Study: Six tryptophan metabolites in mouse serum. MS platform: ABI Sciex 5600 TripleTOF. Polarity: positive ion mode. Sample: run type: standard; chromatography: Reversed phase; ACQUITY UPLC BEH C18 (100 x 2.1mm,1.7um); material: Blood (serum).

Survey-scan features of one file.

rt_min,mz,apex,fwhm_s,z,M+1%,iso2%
12.36,313.907,2.0e2,31,-,-,-
12.40,349.201,6.1e2,19,-,-,-
12.40,193.158,4.5e2,12,-,-,-
12.40,241.105,4.5e2,71,-,-,-
12.40,387.240,4.2e2,19,-,-,-
12.40,237.147,3.1e2,17,-,-,-
12.40,265.180,2.7e2,31,-,-,-
12.40,327.181,2.5e2,21,-,-,-
12.40,374.224,1.9e2,14,-,-,-
12.40,123.098,1.5e2,52,-,-,-
12.44,485.236,1.4e3,12,-,-,-
12.44,503.298,6.4e2,19,-,-,-
12.44,197.079,4.9e2,36,-,-,-
12.44,570.346,2.8e2,12,-,-,-
12.44,273.256,2.7e2,21,-,-,-
12.44,115.964,2.5e2,24,-,-,-
12.44,69.993,2.3e2,50,-,-,-
12.47,383.368,6.6e2,74,-,-,-
12.47,239.163,5.3e2,21,-,-,-
12.47,247.132,3.1e2,36,-,-,-
12.47,267.157,3.1e2,43,-,-,-
12.47,268.190,2.6e2,24,-,-,-
12.51,329.194,4.8e2,69,-,-,-
12.51,367.210,3.5e2,19,-,-,-
12.51,401.216,2.8e2,21,-,-,-
12.55,359.203,6.0e2,24,-,-,-
12.55,414.272,5.2e2,17,-,-,-
12.55,118.086,5.0e2,684,-,-,-
12.55,426.308,4.7e2,33,-,-,-
12.55,184.058,3.4e2,40,-,-,-
12.55,209.935,2.5e2,19,-,-,-
12.59,351.215,8.7e2,40,-,-,-
12.59,406.748,6.4e2,21,2,70,-
12.59,381.352,6.3e2,48,-,-,-
12.59,309.209,5.5e2,31,-,-,-
12.59,751.541,4.2e2,24,-,-,-
12.59,421.754,2.7e2,14,-,-,-
12.59,100.956,2.6e2,52,-,-,-
12.63,505.338,6.3e2,21,-,-,-
12.63,934.532,4.9e2,14,-,-,-
12.63,285.132,4.6e2,17,-,-,-
12.63,369.190,4.2e2,19,-,-,-
12.63,173.078,2.7e2,59,-,-,-
12.63,368.269,2.5e2,17,-,-,-
12.63,140.995,1.9e2,12,-,-,-
12.67,521.342,1.3e3,36,-,-,-
12.67,369.225,7.6e2,59,-,-,-
12.67,384.372,3.1e2,40,-,-,-
12.67,150.128,3.0e2,50,-,-,-
12.67,116.070,2.3e2,50,-,-,-
12.71,407.248,5.2e2,12,-,-,-
12.71,372.363,4.3e2,29,-,-,-
12.71,546.354,4.1e2,24,-,-,-
12.71,357.188,3.5e2,62,-,-,-
12.75,327.009,1.5e3,7,-,-,-
12.75,329.006,1.2e3,7,-,-,-
12.75,875.501,4.0e2,14,-,-,-
12.75,858.598,3.7e2,14,-,-,-
12.75,371.205,3.4e2,26,-,-,-
12.75,767.574,2.6e2,17,-,-,-
12.79,182.962,3.7e2,71,-,-,-
12.79,423.239,3.5e2,14,-,-,-
12.79,253.180,2.5e2,31,-,-,-
12.83,797.527,5.4e2,14,-,-,-
12.87,873.534,6.4e2,24,-,-,-
12.87,881.480,5.0e2,17,-,-,-
12.87,293.209,4.5e2,52,-,-,-
12.87,337.201,4.2e2,17,-,-,-
12.91,793.558,8.9e2,29,-,-,-
12.91,864.516,8.5e2,26,-,-,-
12.91,839.510,7.4e2,29,-,-,-
12.91,432.278,6.0e2,38,-,-,-
12.95,820.524,8.1e2,50,-,-,-
12.95,823.535,6.1e2,14,-,-,-
12.95,335.219,5.7e2,40,-,-,-
12.95,266.174,4.8e2,48,-,-,-
12.95,469.363,4.6e2,19,-,-,-
12.99,793.593,8.5e2,12,-,-,-
12.99,217.105,7.9e2,43,-,-,-
12.99,348.199,7.7e2,19,-,-,-
12.99,413.265,7.3e2,21,-,-,-
13.03,827.544,9.9e2,26,-,-,-
13.03,904.474,8.3e2,26,-,-,-
13.03,902.546,7.8e2,12,-,-,-
13.03,815.567,7.4e2,12,-,-,-
13.03,406.252,7.0e2,17,-,-,-
13.03,337.238,5.8e2,26,-,-,-
13.03,184.985,5.2e2,21,-,-,-
13.07,789.547,1.2e3,31,-,-,-
13.07,412.273,9.6e2,24,-,-,-
13.07,391.776,9.5e2,14,-,-,-
13.07,406.749,9.0e2,71,-,-,-
13.07,899.498,8.5e2,26,-,-,-
13.07,780.431,8.3e2,29,-,-,-
13.07,295.190,7.6e2,21,-,-,-
13.07,309.203,7.0e2,17,-,-,-
13.07,311.220,6.3e2,52,-,-,-
13.07,706.462,5.8e2,33,-,-,-
13.07,778.054,5.7e2,26,-,-,-
13.07,285.130,5.6e2,45,-,-,-
